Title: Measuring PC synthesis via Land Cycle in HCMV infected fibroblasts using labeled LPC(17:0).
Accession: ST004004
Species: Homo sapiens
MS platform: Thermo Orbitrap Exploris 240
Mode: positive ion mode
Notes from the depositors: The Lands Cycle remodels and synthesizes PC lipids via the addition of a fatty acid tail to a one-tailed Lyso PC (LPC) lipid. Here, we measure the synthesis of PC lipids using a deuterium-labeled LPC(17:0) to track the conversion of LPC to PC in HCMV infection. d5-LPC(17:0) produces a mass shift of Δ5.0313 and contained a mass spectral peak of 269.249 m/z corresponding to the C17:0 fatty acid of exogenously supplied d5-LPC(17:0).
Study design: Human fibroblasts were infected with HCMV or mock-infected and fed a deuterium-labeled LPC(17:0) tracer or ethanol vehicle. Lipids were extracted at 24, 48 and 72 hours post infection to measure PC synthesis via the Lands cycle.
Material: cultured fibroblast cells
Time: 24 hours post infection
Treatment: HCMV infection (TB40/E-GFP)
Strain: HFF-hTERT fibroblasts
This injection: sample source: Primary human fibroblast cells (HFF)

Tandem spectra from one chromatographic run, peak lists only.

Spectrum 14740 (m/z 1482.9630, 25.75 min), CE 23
mz	159.860	171.799	202.078	212.814	260.098	522.507	524.481	719.856	791.345	1014.834
intensity	21.3	26.7	100.0	22.7	23.0	26.0	23.3	24.7	28.5	23.0

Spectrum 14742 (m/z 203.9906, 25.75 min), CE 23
mz	45.978	85.026	202.077	203.991
intensity	12.6	11.1	57.6	100.0

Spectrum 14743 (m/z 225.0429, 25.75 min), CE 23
mz	50.944	95.076	106.101	126.993	172.946	202.078	225.043
intensity	19.4	21.9	28.6	21.8	22.4	100.0	79.4

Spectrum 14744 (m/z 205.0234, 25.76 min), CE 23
mz	51.967	60.058	65.093	88.978	97.111	200.151	202.077	203.082	205.023
intensity	11.3	12.6	10.9	21.8	10.1	10.7	47.9	17.7	100.0

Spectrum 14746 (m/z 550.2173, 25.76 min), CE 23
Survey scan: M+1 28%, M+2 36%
mz	85.046	87.075	88.978	109.970	202.078	273.709	429.056	467.332	488.694	498.679
intensity	18.6	17.7	20.1	18.2	100.0	17.1	18.4	18.4	19.9	18.1

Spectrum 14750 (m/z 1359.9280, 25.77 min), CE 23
mz	202.078	208.853	230.194	476.053	797.290	1267.881
intensity	100.0	39.1	27.3	26.9	30.8	30.0

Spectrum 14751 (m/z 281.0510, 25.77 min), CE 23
mz	103.888	115.909	120.064	139.996	154.851	202.078	203.982	206.124	228.935	281.051
intensity	24.3	20.7	17.9	18.4	21.0	100.0	16.7	19.9	22.3	74.5

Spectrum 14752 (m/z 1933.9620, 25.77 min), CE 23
mz	202.078	255.722	268.975	338.672	567.371	574.448
intensity	100.0	27.2	27.8	44.6	31.9	30.7

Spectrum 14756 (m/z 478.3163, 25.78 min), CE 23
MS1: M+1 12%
mz	80.084	162.999	202.078	222.152	273.114	304.289	380.993	420.050	433.068
intensity	29.3	26.4	100.0	32.0	33.3	28.8	29.4	29.0	34.2

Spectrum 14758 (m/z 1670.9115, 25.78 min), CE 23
mz	202.078	216.847	217.409	221.967	345.732	588.178	1071.018	1396.716	1501.932	1619.024
intensity	100.0	27.7	28.9	27.2	26.8	25.9	26.4	28.2	29.2	27.7

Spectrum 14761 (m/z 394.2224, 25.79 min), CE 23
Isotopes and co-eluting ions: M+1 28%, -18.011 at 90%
mz	88.935	95.112	156.853	202.078	203.081	244.005	381.683
intensity	27.4	25.4	24.8	100.0	27.3	32.1	24.6

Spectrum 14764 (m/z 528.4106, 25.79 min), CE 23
mz	60.007	202.078	226.106	231.014	256.784	438.376	462.698	500.421	513.590	515.992
intensity	25.1	100.0	25.9	30.2	29.8	26.3	24.5	24.8	25.3	24.5
